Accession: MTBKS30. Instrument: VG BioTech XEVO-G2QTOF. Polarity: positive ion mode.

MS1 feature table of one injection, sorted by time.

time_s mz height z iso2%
188 710.188 3.8e2 - -
188 377.086 3.2e2 - -
188 1063.296 3.2e2 - -
188 395.065 2.0e2 - -
189 541.201 5.8e2 - -
189 528.209 3.7e2 - -
189 762.112 3.1e2 - -
189 419.127 2.6e2 - -
189 666.215 1.8e2 - -
190 133.063 5.0e2 - -
190 251.137 1.7e2 - -
190 167.106 1.3e2 - -
191 652.240 5.4e2 - -
191 596.259 2.4e2 - -
191 191.145 1.6e2 - -
192 227.165 4.7e2 - -
192 607.149 3.1e2 - -
192 454.021 2.5e2 - -
192 536.157 2.4e2 - -
192 692.193 2.1e2 - -
192 337.128 1.3e2 - -
192 207.069 1.3e2 - -
192 337.142 1.2e2 - -
193 693.197 3.3e2 - -
193 191.107 3.2e2 - -
193 553.213 2.5e2 - -
193 131.087 2.3e2 - -
193 288.016 2.2e2 - -
193 871.221 2.6e2 - -
193 185.117 2.0e2 - -
193 197.116 1.3e2 - -
194 595.254 3.9e2 - -
194 612.202 3.2e2 - -
194 186.956 2.6e2 - -
194 665.206 1.9e2 - -
194 154.989 1.6e2 - -
194 501.152 1.6e2 - -
194 173.127 1.6e2 - -
196 301.130 5.2e2 - -
196 217.157 4.0e2 - -
